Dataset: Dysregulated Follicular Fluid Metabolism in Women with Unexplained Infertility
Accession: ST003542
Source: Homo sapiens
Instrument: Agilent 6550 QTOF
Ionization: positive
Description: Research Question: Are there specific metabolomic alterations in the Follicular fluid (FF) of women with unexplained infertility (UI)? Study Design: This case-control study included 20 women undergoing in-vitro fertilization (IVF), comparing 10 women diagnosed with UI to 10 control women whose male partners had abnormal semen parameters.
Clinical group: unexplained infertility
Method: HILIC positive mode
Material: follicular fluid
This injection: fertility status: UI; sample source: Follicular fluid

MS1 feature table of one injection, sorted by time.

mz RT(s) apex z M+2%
340.1887 17 1.1e3 - -
575.4873 21 1.2e3 - -
162.0730 25 1.3e3 - -
253.1622 25 1.2e3 - -
426.2139 29 1.1e3 - -
451.2529 29 9.3e2 - -
353.1894 34 1.5e3 - -
116.0694 34 1.3e3 - -
482.2598 34 1.1e3 - -
130.0625 34 1.0e3 - -
365.1868 38 1.2e3 - -
139.0853 38 1.1e3 - -
740.4534 38 9.3e2 - -
185.1333 42 2.0e3 - -
371.3233 42 1.0e3 - -
247.1080 46 1.2e3 - -
368.4212 56 6.6e3 - -
702.5287 62 7.3e3 - -
688.5134 62 6.6e3 - -
424.3592 62 6.3e3 - -
746.5575 62 4.9e3 - -
672.5192 62 4.5e3 - -
282.2762 65 7.9e3 - -
540.3450 65 7.6e3 - -
346.3274 68 8.3e3 - -
251.1799 68 5.6e3 - -
136.1105 68 5.3e3 - -
300.2862 68 5.1e3 - -
198.1826 68 5.0e3 - -
191.1503 68 4.2e3 - -
749.5079 68 3.9e3 - -
339.1570 68 3.5e3 - -
244.2240 70 7.9e3 - -
134.0940 70 6.7e3 - -
365.2195 70 6.6e3 - -
244.1869 70 6.3e3 - -
284.2037 70 6.3e3 - -
191.1258 70 5.8e3 - -
165.1367 70 5.6e3 - -
333.1822 70 5.5e3 - -
184.1674 70 5.4e3 - -
167.1161 70 3.9e3 - -
219.1795 70 3.9e3 - -
350.0790 70 3.8e3 - -
589.2887 70 3.5e3 - -
288.2504 70 3.1e3 - -
169.0948 70 2.8e3 - -
577.2633 73 8.0e3 - -
106.0849 73 7.9e3 - -
138.0530 73 7.9e3 - -
174.1831 73 7.9e3 - -
300.1992 73 7.8e3 - -
252.1601 73 7.5e3 - -
391.1970 73 7.1e3 - -
327.1981 73 7.1e3 - -
349.1803 73 6.9e3 - -
215.1236 73 6.8e3 - -
334.1762 73 6.6e3 - -
393.2086 73 6.6e3 - -
221.1668 73 6.5e3 - -
514.2760 73 6.2e3 - -
177.1347 73 5.9e3 - -
211.1514 73 5.7e3 - -
336.1559 73 5.7e3 - -
277.1050 73 5.5e3 - -
111.0896 73 5.3e3 - -
364.1865 73 5.3e3 - -
254.1631 73 5.3e3 - -
302.1937 73 4.9e3 - -
193.1328 73 4.3e3 - -
280.1361 73 4.2e3 - -
190.1418 73 4.0e3 - -
305.1107 73 3.9e3 - -
462.2678 73 3.9e3 - -
140.1166 73 3.6e3 - -
262.2346 73 3.5e3 - -
293.1491 73 3.0e3 - -
155.1160 76 8.2e3 - -
151.0933 76 6.2e3 - -
229.1391 76 6.2e3 - -
138.0901 76 5.8e3 - -
125.0697 76 5.2e3 - -
177.1101 76 5.2e3 - -
142.0946 76 3.2e3 - -
132.1004 76 3.1e3 - -
233.0768 80 6.4e3 - -
639.2847 80 5.4e3 - -
780.4390 80 2.4e3 - -
105.0358 80 1.9e3 - -
249.1545 83 6.3e3 - -
152.0693 83 4.8e3 - -
438.3743 83 3.8e3 - -
290.2288 83 3.0e3 - -
127.0715 83 2.7e3 - -
192.1568 83 2.5e3 - -
588.5458 83 2.3e3 - -
170.0611 83 2.1e3 - -
326.3748 83 1.8e3 - -
127.1226 83 1.4e3 - -
131.1161 86 6.6e3 - -
